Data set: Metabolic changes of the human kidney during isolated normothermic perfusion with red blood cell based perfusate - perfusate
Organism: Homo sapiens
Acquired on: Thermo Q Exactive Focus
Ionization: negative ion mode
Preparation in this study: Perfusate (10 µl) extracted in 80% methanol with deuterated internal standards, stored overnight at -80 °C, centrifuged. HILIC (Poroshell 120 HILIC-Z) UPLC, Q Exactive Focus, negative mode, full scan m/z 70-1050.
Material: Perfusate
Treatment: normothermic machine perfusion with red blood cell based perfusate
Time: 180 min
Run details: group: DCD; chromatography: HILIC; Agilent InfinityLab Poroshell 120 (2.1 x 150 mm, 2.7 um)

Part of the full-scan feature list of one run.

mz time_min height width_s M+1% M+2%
79.956 19.55 2.8e4 7 - -
436.059 19.56 1.1e5 145 - -
186.077 19.56 1.0e5 120 - -
125.900 19.58 3.9e4 6 - -
119.001 19.58 3.9e4 3 - -
76.970 19.59 1.2e5 21 - -
119.070 19.59 4.2e4 5 - -
119.000 19.60 4.4e4 7 - -
184.994 19.61 1.1e5 357 - -
125.900 19.61 4.6e4 2 - -
232.979 19.62 1.6e5 152 - -
288.081 19.62 1.1e5 2 - -
167.057 19.64 1.9e5 239 - -
96.977 19.64 1.4e5 16 - -
119.069 19.67 4.5e4 9 - -
76.970 19.70 1.2e5 7 - -
288.082 19.70 1.2e5 94 - -
159.077 19.70 3.2e4 38 - -
125.900 19.71 3.6e4 7 - -
76.970 19.77 1.1e5 3 - -
119.070 19.77 3.6e4 8 - -
187.072 19.80 3.3e4 87 - -
222.968 19.80 3.3e4 67 - -
220.971 19.80 7.5e4 109 - -
125.900 19.82 3.9e4 13 - -
119.001 19.83 4.3e4 18 - -
76.970 19.84 1.2e5 4 - -
96.977 19.85 1.4e5 13 - -
168.050 19.88 1.5e5 257 - -
348.934 19.88 4.9e4 80 24 -
229.119 19.89 7.3e4 100 - -
76.970 19.89 1.3e5 4 - -
249.986 19.90 4.3e4 60 - -
248.989 19.92 4.4e4 59 - -
76.970 19.96 1.2e5 4 - -
125.900 19.97 4.0e4 9 - -
79.956 19.97 2.8e4 4 - -
119.001 20.02 3.4e4 2 - -
76.970 20.03 1.2e5 3 - -
556.155 20.03 6.6e4 129 - -
368.081 20.04 1.2e5 168 - -
125.900 20.06 3.8e4 9 - -
79.956 20.06 2.8e4 3 - -
140.986 20.11 5.8e4 24 - -
125.900 20.11 3.6e4 9 - -
79.956 20.12 2.8e4 7 - -
237.949 20.17 1.3e5 104 - -
292.114 20.17 4.6e4 80 - -
157.976 20.18 5.7e4 213 - -
214.021 20.18 4.0e4 105 - -
151.026 20.20 1.2e5 210 - -
125.900 20.20 3.0e4 3 - -
555.153 20.21 2.4e5 167 - -
79.956 20.22 3.0e4 5 - -
125.900 20.24 3.4e4 3 - -
76.970 20.25 1.3e5 13 - -
154.947 20.25 1.2e5 181 - -
118.999 20.26 3.0e4 3 - -
96.977 20.27 1.5e5 20 - -
557.149 20.28 4.8e4 97 - -
304.078 20.30 6.5e4 95 - -
125.900 20.30 3.5e4 10 - -
76.970 20.31 1.2e5 3 - -
236.953 20.33 1.1e5 113 - -
76.970 20.34 1.3e5 3 - -
119.001 20.36 3.5e4 7 - -
96.977 20.38 1.6e5 10 - -
125.900 20.40 4.0e4 6 - -
76.970 20.43 1.3e5 4 - -
119.069 20.44 3.6e4 12 - -
96.977 20.52 1.5e5 5 - -
125.900 20.53 3.4e4 4 - -
119.070 20.55 2.8e4 7 - -
96.977 20.56 1.5e5 3 - -
118.999 20.57 3.5e4 20 - -
125.900 20.57 3.4e4 6 - -
140.986 20.58 5.6e4 81 - -
210.931 20.59 1.2e5 135 - -
173.957 20.60 1.1e5 181 - -
96.977 20.62 1.5e5 3 - -
144.975 20.62 6.9e4 246 - -
96.977 20.65 1.5e5 3 - -
209.934 20.66 3.4e4 111 - -
364.055 20.67 9.0e4 198 - -
125.900 20.67 3.4e4 10 - -
119.069 20.69 3.4e4 10 - -
96.977 20.70 1.5e5 3 - -
577.135 20.70 3.5e4 147 - -
313.930 20.71 5.8e4 108 - -
76.970 20.75 1.4e5 18 - -
125.900 20.78 3.6e4 9 - -
143.915 20.78 8.8e4 227 - -
96.977 20.79 1.5e5 10 - -
370.060 20.79 1.5e5 210 - -
119.069 20.83 3.0e4 6 - -
119.000 20.85 3.3e4 13 - -
96.985 20.87 4.3e4 236 - -
232.924 20.88 3.7e4 130 - -
125.900 20.88 3.4e4 2 - -
95.980 20.89 2.5e5 290 - -
125.900 20.90 3.2e4 4 - -
96.977 20.92 1.4e5 3 - -
125.900 20.96 3.3e4 4 - -
96.977 20.98 1.5e5 4 - -
188.965 21.02 3.3e4 189 - -
125.900 21.03 3.0e4 4 - -
76.970 21.08 1.6e5 64 - -
96.977 21.08 1.4e5 3 - -
96.977 21.15 1.5e5 4 - -
237.871 21.16 3.7e4 160 - -
162.893 21.17 3.8e4 244 - -
234.872 21.20 3.2e4 167 - -
125.900 21.20 3.1e4 7 - -
96.977 21.21 1.5e5 4 - -
240.870 21.21 5.3e4 171 - -
153.992 21.26 4.3e4 231 - -
125.900 21.27 2.9e4 17 - -
96.977 21.32 1.3e5 3 - -
160.892 21.34 3.1e4 189 - -
160.061 21.35 2.9e4 233 - -
96.977 21.40 1.4e5 6 - -
308.060 21.43 1.3e5 197 - -
468.029 21.43 5.1e4 155 - -
238.870 21.43 4.4e4 146 - -
96.977 21.46 1.4e5 4 - -
96.977 21.54 1.4e5 3 - -
336.898 21.63 5.6e4 150 - -
96.977 21.64 1.4e5 11 - -
125.900 21.72 2.9e4 7 - -
96.977 21.77 1.3e5 3 - -
123.989 21.77 6.9e4 223 - -
96.977 21.79 1.3e5 6 - -
140.986 21.84 5.2e4 29 - -
96.977 21.90 1.4e5 7 - -
126.905 21.90 3.8e4 132 - -
205.159 21.94 1.7e5 160 - -
257.939 21.95 4.0e4 148 - -
76.970 21.96 1.4e5 71 - -
174.956 21.96 4.6e4 7 - -
163.008 21.98 3.0e4 156 - -
125.900 21.98 2.9e4 10 - -
96.977 22.03 1.3e5 3 - -
174.956 22.09 3.3e4 17 - -
216.880 22.13 3.2e4 102 - -
235.120 22.13 4.8e4 118 - -
201.122 22.14 6.3e4 176 - -
96.977 22.15 1.3e5 12 - -
194.093 22.16 4.3e4 118 - -
98.967 22.17 7.1e4 163 - -
96.977 22.35 1.3e5 7 - -
172.088 22.35 9.3e4 160 - -
111.020 22.36 1.0e5 187 - -
322.055 22.37 1.6e5 150 - -
176.983 22.38 9.2e4 243 - -
140.986 22.38 4.5e4 32 - -
150.075 22.40 3.4e4 107 - -
275.935 22.41 3.8e4 81 - -
324.051 22.42 6.3e4 147 - -
118.927 22.44 6.5e4 176 - -
130.957 22.49 2.8e4 154 - -
196.853 22.51 3.8e4 101 - -
180.078 22.53 4.3e4 122 - -
96.977 22.54 1.2e5 12 - -
101.061 22.54 1.2e5 171 - -
87.045 22.54 9.8e4 174 - -
115.076 22.54 7.0e4 230 - -
161.108 22.55 8.8e4 134 - -
209.129 22.55 3.7e4 71 - -
117.929 22.56 2.7e5 246 - -
214.135 22.56 2.5e5 176 - -
248.973 22.56 2.2e5 187 - -
134.865 22.56 9.9e4 118 - -
189.139 22.56 9.1e4 126 - -
169.834 22.56 8.2e4 107 - -
167.836 22.56 7.1e4 108 - -
394.868 22.56 3.1e4 42 - -
333.131 22.56 2.9e4 102 - -
85.999 22.57 8.9e4 104 - -
192.078 22.57 4.2e4 98 - -
96.986 22.58 7.7e4 156 - -
141.067 22.58 3.1e4 101 - -
131.010 22.59 2.9e4 152 - -
132.868 22.60 1.6e5 130 - -
84.009 22.60 1.2e5 144 - -
137.892 22.61 2.9e4 55 - -
171.831 22.63 4.3e4 102 - -
164.091 22.65 4.2e4 119 - -
136.891 22.68 2.7e5 100 - -
81.046 22.68 1.1e5 113 - -
114.934 22.68 9.7e4 176 - -
293.176 22.69 3.4e4 161 - -
96.977 22.71 1.2e5 9 - -
125.900 22.71 2.9e4 11 - -
191.107 22.73 2.8e4 108 - -
269.248 22.77 6.2e4 122 - -
146.025 22.78 5.8e4 157 - -
145.077 22.79 9.7e4 150 - -
118.005 22.79 4.0e4 172 - -
198.954 22.79 6.1e4 136 - -
187.107 22.80 1.9e5 176 - -
241.217 22.80 1.2e5 148 18 -
160.954 22.80 7.3e4 123 - -
135.093 22.81 9.9e4 99 - -
319.152 22.81 3.9e4 90 - -
175.124 22.83 5.9e4 134 - -
339.199 22.84 4.7e4 138 - -
248.080 22.84 3.8e4 41 - -
257.239 22.84 3.8e4 106 - -
349.074 22.85 1.9e5 124 - -
281.248 22.85 1.6e5 117 - -
297.152 22.85 3.2e4 100 - -
276.931 22.86 1.2e5 116 - -
183.097 22.86 6.6e4 102 - -
404.014 22.86 5.9e4 119 - -
270.088 22.86 8.7e4 150 - -
228.205 22.86 3.2e4 122 - -
217.854 22.88 6.0e4 65 - -
214.047 22.88 4.4e4 151 - -
206.942 22.88 2.5e5 150 - -
123.056 22.88 2.2e5 134 - -
135.895 22.88 1.1e5 98 - -
243.899 22.88 9.1e4 100 - -
357.937 22.88 4.5e4 65 - -
140.986 22.88 4.2e4 3 - -
194.939 22.88 2.9e4 106 - -
245.895 22.89 4.1e4 71 - -
136.863 22.89 3.7e4 113 - -
125.900 22.89 2.9e4 2 - -
96.977 22.90 1.1e5 9 - -
161.913 22.90 1.1e5 104 - -
284.267 22.91 2.4e5 126 11 -
227.201 22.91 2.0e5 150 - -
311.168 22.91 7.5e4 147 - -
316.890 22.91 5.2e4 135 - -
131.061 22.91 4.0e4 116 - -
215.138 22.91 3.6e4 150 - -
210.088 22.92 1.3e5 127 - -
96.977 22.94 1.2e5 5 - -
116.010 22.94 4.8e4 126 - -
194.856 22.94 4.1e4 100 - -
134.973 22.94 9.1e4 157 - -
134.080 22.94 3.2e4 119 - -
325.184 22.95 7.0e4 147 - -
129.092 22.95 6.1e4 276 - -
178.963 22.95 3.6e4 120 - -
298.913 22.95 3.5e4 55 - -
158.956 22.99 7.5e4 122 - -
199.170 22.99 7.5e4 376 - -
119.061 22.99 6.9e4 137 - -
159.075 22.99 5.9e4 117 - -
216.853 22.99 2.7e5 70 - -
214.071 22.99 2.1e5 217 12 -
221.104 22.99 1.7e5 115 - -
151.051 22.99 1.5e5 147 - -
253.217 22.99 1.1e5 127 - -
160.935 22.99 3.7e4 60 - -
371.055 22.99 3.2e4 54 - -
339.927 22.99 3.2e4 81 - -
137.072 23.00 5.1e4 106 - -
140.986 23.00 4.8e4 6 - -
258.921 23.00 3.9e4 108 - -
132.900 23.01 5.9e4 94 - -
282.252 23.01 3.4e4 97 - -
101.981 23.01 3.3e4 56 - -
96.977 23.14 2.8e4 5 - -
76.970 23.26 4.8e4 12 - -
96.977 23.30 3.6e4 8 - -
324.052 23.50 4.9e4 33 10 -
322.055 23.51 1.3e5 26 - -
133.066 23.57 1.5e5 16 - -
123.902 23.58 5.1e4 19 - -
221.874 23.58 3.5e4 17 - -
160.935 23.59 5.9e4 17 - -
118.927 23.60 1.1e5 17 - -
114.936 23.60 6.6e4 12 - -
232.924 23.60 4.3e4 4 - -
316.890 23.60 3.8e4 18 27 -
114.934 23.61 1.7e5 17 - -
217.854 23.61 1.6e5 17 5 -
404.014 23.61 1.5e5 17 23 -
294.831 23.61 1.4e5 16 27 -
214.859 23.61 7.7e4 17 - -
218.852 23.61 4.2e4 16 - -
147.946 23.61 3.3e4 19 - -
394.867 23.61 3.1e4 18 - -
316.779 23.64 3.8e4 12 31 -
96.977 23.77 6.0e4 28 - -
151.040 23.78 1.7e5 3 9 -
229.050 23.78 1.4e5 4 11 -
137.024 23.78 1.0e5 3 - -
117.004 23.78 8.1e4 8 - -
76.970 23.78 7.6e4 31 - -
138.013 23.78 6.9e4 21 - -
197.060 23.78 5.7e4 4 - -
272.883 23.78 5.4e4 19 - -
158.939 23.78 5.0e4 18 - -
243.066 23.78 4.1e4 3 - -
232.924 23.78 3.5e4 5 - -
149.060 23.78 3.1e4 4 - -
136.891 23.78 2.5e5 16 - -
305.081 23.78 1.9e5 4 21 8
149.108 23.78 1.7e5 37 11 -
219.175 23.78 1.7e5 39 - -
187.051 23.78 1.2e5 41 - -
135.895 23.78 9.8e4 16 - -
83.025 23.78 9.0e4 5 - -
109.041 23.78 8.4e4 19 - -
87.045 23.78 8.2e4 18 - -
101.061 23.78 7.0e4 20 - -
123.056 23.78 6.6e4 19 - -
81.046 23.78 6.1e4 33 - -
132.900 23.78 5.6e4 16 - -
99.006 23.78 5.2e4 21 - -
86.025 23.78 5.0e4 4 - -
115.076 23.78 4.6e4 10 - -
357.937 23.78 4.5e4 21 21 -
397.108 23.78 4.4e4 4 26 -
101.981 23.78 4.4e4 18 - -
289.086 23.78 4.2e4 4 23 -
118.030 23.78 4.1e4 2 - -
106.041 23.78 4.0e4 5 - -
227.071 23.78 3.7e4 3 - -
381.112 23.78 3.5e4 4 29 -
84.009 23.78 3.4e4 23 - -
123.989 23.78 3.2e4 7 - -
339.927 23.78 2.8e4 23 - -
85.999 23.79 1.2e5 17 - -
201.906 23.79 1.2e5 16 - -
257.939 23.79 7.6e4 4 - -
152.035 23.79 4.8e4 17 - -
434.051 23.79 4.7e4 4 - -
138.019 23.79 3.7e4 4 - -
162.913 23.80 1.7e5 3 10 -
124.984 23.82 2.8e5 3 - -
243.899 23.82 1.3e5 4 - -
284.958 23.82 1.0e5 3 - -
115.921 23.82 9.3e4 4 - -
244.897 23.82 8.6e4 4 - -
159.919 23.82 8.3e4 4 - -
281.983 23.82 5.9e4 4 - -
245.894 23.82 5.0e4 4 - -
163.912 23.82 4.6e4 4 - -
166.014 23.82 3.8e4 4 - -
177.908 23.82 3.4e4 3 - -
212.075 24.31 2.7e5 2 - -
248.973 24.31 2.5e5 2 - -
255.233 24.31 5.7e4 2 - -
349.074 24.31 3.9e4 2 - -
283.264 24.31 3.2e4 2 - -
